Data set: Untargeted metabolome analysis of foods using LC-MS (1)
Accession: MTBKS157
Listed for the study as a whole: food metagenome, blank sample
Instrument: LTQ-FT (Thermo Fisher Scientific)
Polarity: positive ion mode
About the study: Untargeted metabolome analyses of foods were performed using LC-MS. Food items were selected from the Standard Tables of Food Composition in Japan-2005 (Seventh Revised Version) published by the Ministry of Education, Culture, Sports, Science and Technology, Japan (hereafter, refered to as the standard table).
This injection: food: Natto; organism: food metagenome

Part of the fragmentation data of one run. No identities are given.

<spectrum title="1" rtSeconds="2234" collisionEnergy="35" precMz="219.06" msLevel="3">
<x>201.145 119.973 71.978</x>
<relInt>100.0 13.6 8.3</relInt>
</spectrum>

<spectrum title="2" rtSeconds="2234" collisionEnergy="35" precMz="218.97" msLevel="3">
<x>191.042</x>
<relInt>100.0</relInt>
</spectrum>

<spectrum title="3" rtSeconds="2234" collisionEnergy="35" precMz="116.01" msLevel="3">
<x>69.966</x>
<relInt>100.0</relInt>
</spectrum>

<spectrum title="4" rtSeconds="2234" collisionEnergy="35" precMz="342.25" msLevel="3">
<x>245.266 227.055 199.107 170.051</x>
<relInt>9.7 100.0 19.6 4.7</relInt>
</spectrum>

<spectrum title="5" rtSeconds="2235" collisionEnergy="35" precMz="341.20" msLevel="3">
<x>324.346 323.400 313.264 312.187 296.382 295.462 270.204 256.074 242.300 227.947 210.367 182.163</x>
<relInt>13.6 3.5 100.0 91.1 3.4 29.6 10.5 5.8 22.8 39.9 3.8 4.9</relInt>
</spectrum>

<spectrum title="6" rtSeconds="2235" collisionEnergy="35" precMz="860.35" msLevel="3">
<x>843.407 842.392 832.446 825.407 815.433 729.453 712.296 689.381 648.471 631.420 618.441 558.125 455.173 406.201</x>
<relInt>100.0 27.2 3.2 7.7 6.2 5.6 3.5 15.6 4.0 5.9 15.2 3.2 8.6 4.0</relInt>
</spectrum>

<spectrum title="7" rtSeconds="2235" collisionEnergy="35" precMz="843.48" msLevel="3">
<x>826.423 825.315 815.507 771.219 769.147 746.381 745.437 730.318 712.466 698.337 696.412 686.180 680.142 631.140 601.338 569.293 518.131 437.314</x>
<relInt>24.4 94.5 100.0 39.4 29.4 53.6 81.1 69.5 40.4 42.1 22.3 22.0 20.4 29.8 55.6 34.0 81.4 48.5</relInt>
</spectrum>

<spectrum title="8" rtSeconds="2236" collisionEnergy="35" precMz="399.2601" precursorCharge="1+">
<x>215.056</x>
<relInt>100.0</relInt>
</spectrum>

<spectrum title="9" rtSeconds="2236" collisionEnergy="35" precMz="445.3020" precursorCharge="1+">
<x>427.265 326.089 297.123 281.179 226.974 219.112 201.064 199.168</x>
<relInt>49.5 100.0 3.2 11.7 32.6 44.8 4.7 4.2</relInt>
</spectrum>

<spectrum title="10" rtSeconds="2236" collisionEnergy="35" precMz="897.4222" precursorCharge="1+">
<x>879.456 878.842 861.566 778.291 760.299 750.383 742.365 697.271 679.341 661.376 649.321 647.319 631.267 621.313 566.343 532.180 518.238 465.165</x>
<relInt>83.9 14.1 11.1 62.2 100.0 9.5 16.8 50.8 10.4 18.7 14.9 9.5 57.8 6.0 6.5 12.6 11.2 5.8</relInt>
</spectrum>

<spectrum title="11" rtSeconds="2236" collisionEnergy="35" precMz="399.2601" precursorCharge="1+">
<x>390.827 382.420 359.151 342.273 334.267 320.869 320.264 307.849 294.945 267.272 261.038 244.159 225.173 219.112 216.090 204.988 188.001 136.065</x>
<relInt>63.9 100.0 17.2 22.1 25.5 43.8 23.2 17.8 22.7 12.8 14.6 48.8 18.1 28.2 20.1 21.4 21.2 13.0</relInt>
</spectrum>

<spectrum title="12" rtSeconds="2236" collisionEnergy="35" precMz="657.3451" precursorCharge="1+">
<x>641.416 606.769 550.440 542.314 541.432 475.289 474.281 473.292 415.259 414.246 413.197 387.249 386.348 385.226 368.353 247.143 246.197 245.153</x>
<relInt>35.2 28.8 26.6 37.4 30.8 100.0 78.6 34.9 48.8 37.3 26.5 19.7 18.2 14.8 14.8 14.2 34.1 46.2</relInt>
</spectrum>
